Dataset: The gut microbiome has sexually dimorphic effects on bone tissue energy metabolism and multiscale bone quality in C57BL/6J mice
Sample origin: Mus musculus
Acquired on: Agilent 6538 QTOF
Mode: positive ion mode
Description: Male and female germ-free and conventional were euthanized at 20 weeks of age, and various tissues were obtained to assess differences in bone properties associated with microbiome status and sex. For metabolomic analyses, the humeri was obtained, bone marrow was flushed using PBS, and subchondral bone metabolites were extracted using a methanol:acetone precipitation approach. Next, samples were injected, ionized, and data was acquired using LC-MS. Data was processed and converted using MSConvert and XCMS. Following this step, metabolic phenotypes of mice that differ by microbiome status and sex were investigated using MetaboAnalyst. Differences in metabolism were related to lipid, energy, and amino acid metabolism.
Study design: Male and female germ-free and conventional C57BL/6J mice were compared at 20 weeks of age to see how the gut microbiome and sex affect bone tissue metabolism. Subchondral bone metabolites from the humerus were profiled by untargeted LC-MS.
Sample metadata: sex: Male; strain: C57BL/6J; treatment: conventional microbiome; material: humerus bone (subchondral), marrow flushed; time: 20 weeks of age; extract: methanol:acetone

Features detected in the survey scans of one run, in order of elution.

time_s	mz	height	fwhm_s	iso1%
1367	556.848	6.0e3	22	-
1367	447.901	4.4e3	11	-
1368	845.790	2.4e3	29	-
1369	404.912	6.2e3	40	-
1369	855.818	2.9e3	27	-
1371	787.831	3.0e3	112	-
1371	719.843	2.9e3	114	-
1371	546.823	2.2e3	25	-
1371	750.783	2.2e3	46	-
1371	818.770	2.0e3	30	-
1376	598.842	3.7e3	79	-
1376	331.204	2.4e3	18	-
1376	379.907	2.1e3	7	-
1376	913.780	1.9e3	30	-
1378	284.907	2.3e3	31	-
1380	437.183	3.4e3	11	-
1380	175.118	2.3e3	14	-
1380	215.119	2.2e3	14	-
1382	101.114	2.6e3	8	-
1382	855.818	2.6e3	12	-
1383	462.862	2.1e3	16	-
1383	845.784	2.0e3	11	-
1384	558.844	2.1e3	11	-
1386	802.797	2.2e3	25	-
1386	161.013	1.7e3	8	-
1387	336.918	6.8e3	11	-
1387	139.104	5.6e3	42	-
1387	830.796	2.7e3	53	-
1387	379.913	2.3e3	8	-
1387	682.794	2.2e3	16	-
1387	886.760	2.0e3	22	-
1387	228.949	1.9e3	15	-
1389	556.856	6.3e3	38	-
1390	1006.754	2.6e3	44	-
1391	404.905	6.2e3	59	-
1393	734.812	2.2e3	37	-
1393	990.786	2.0e3	33	-
1394	298.022	2.5e3	31	-
1394	870.784	2.4e3	71	-
1395	133.956	3.2e3	23	-
1395	922.801	1.8e3	42	-
1397	404.912	6.1e3	57	-
1397	880.816	2.7e3	83	-
1397	938.769	2.6e3	72	-
1397	1074.740	2.0e3	19	-
1398	352.890	7.1e3	106	-
1398	760.812	7.0e3	91	-
1398	558.852	2.8e3	44	-
1398	651.855	2.3e3	33	-
1398	354.892	2.2e3	15	-
1399	666.822	2.8e3	41	-
1399	1100.746	2.6e3	86	-
1399	839.832	2.1e3	10	-
1399	991.794	2.1e3	10	-
1401	116.102	3.2e3	42	-
1401	625.854	2.3e3	10	-
1402	488.867	6.5e3	104	-
1402	624.837	6.5e3	97	-
1402	104.954	3.9e3	14	-
1402	854.814	2.6e3	90	-
1404	896.786	6.1e3	64	-
1404	812.830	3.2e3	76	-
1404	1032.760	3.1e3	97	-
1404	948.803	2.8e3	67	-
1404	124.160	2.4e3	20	-
1404	1246.746	2.4e3	57	-
1404	1168.731	2.2e3	44	-
1404	431.913	2.2e3	26	-
1405	828.802	5.6e3	53	-
1405	1178.760	3.5e3	57	-
1405	198.121	3.2e3	7	-
1405	855.818	2.6e3	82	-
1405	161.013	2.2e3	18	-
1406	422.875	3.6e3	117	-
1406	923.802	2.9e3	68	-
1406	598.833	2.7e3	10	-
1408	964.773	4.0e3	87	-
1408	694.824	2.8e3	86	-
1409	305.154	5.5e3	61	-
1409	1016.790	2.3e3	35	-
1410	1042.788	4.3e3	86	-
1412	124.152	5.0e3	16	-
1413	106.955	2.4e3	38	-
1413	703.855	2.2e3	12	-
1414	135.102	4.1e3	133	-
1414	762.809	2.9e3	89	-
1414	447.901	2.7e3	10	-
1414	227.032	2.1e3	11	-
1416	626.838	2.9e3	68	-
1416	126.973	2.5e3	11	-
1416	124.175	1.6e3	10	-
1417	744.839	4.7e3	40	-
1417	651.864	2.2e3	10	-
1419	298.971	2.5e3	10	-
1419	160.031	2.1e3	7	-
1424	1236.721	1.6e3	16	-
1425	252.959	2.1e3	15	-
1427	828.802	4.5e3	49	-
1427	703.855	2.0e3	12	-
1428	116.102	2.5e3	26	-
1429	133.956	2.9e3	29	-
1429	120.078	2.2e3	14	-
1432	786.826	2.0e3	8	-
1432	368.417	1.8e3	8	-
1434	213.139	1.8e3	12	-
1436	420.882	6.0e3	40	-
1438	269.991	2.6e3	29	-
1438	802.788	2.1e3	16	-
1439	104.012	1.4e3	8	-
1440	254.244	2.0e3	14	-
1442	162.012	2.0e3	19	-
1442	923.800	1.6e3	18	-
1443	437.183	3.3e3	18	-
1443	389.243	1.8e3	20	-
1448	744.848	2.5e3	31	-
1448	252.965	1.9e3	15	-
1450	176.035	2.4e3	12	-
1451	226.210	1.9e3	15	-
1453	291.110	1.9e3	12	-
1454	139.104	3.5e3	22	-
1455	447.901	1.9e3	16	-
1458	124.152	2.8e3	18	-
1458	162.008	2.1e3	10	-
1459	126.969	3.2e3	56	-
1459	203.061	1.8e3	12	-
1461	204.058	1.8e3	18	-
1462	233.072	1.9e3	10	-
1466	133.956	2.2e3	8	-
1466	217.041	2.1e3	11	-
1466	102.288	1.3e3	7	-
1468	291.116	2.1e3	11	-
1468	215.119	1.7e3	23	-
1469	116.102	2.3e3	33	-
1470	120.078	1.8e3	14	-
1472	404.905	2.8e3	16	-
1473	744.839	2.2e3	18	-
1474	259.108	2.0e3	12	-
1476	226.210	2.2e3	19	-
1476	252.965	1.7e3	10	-
1476	191.024	1.4e3	22	-
1477	161.018	2.2e3	18	-
1477	176.035	2.1e3	18	-
1477	284.326	1.3e3	14	-
1478	268.257	1.9e3	18	-
1478	437.183	1.7e3	26	-
1480	331.204	1.6e3	18	-
1481	104.133	1.7e3	12	-
1481	855.817	1.4e3	10	-
1483	139.104	2.6e3	19	-
1483	447.894	2.3e3	29	-
1483	1178.764	1.4e3	8	-
1483	369.258	1.4e3	14	-
1484	269.991	2.5e3	12	-
1487	298.016	2.6e3	5	-
1487	162.012	1.8e3	25	-
1489	291.116	2.0e3	12	-
1489	102.246	1.5e3	8	-
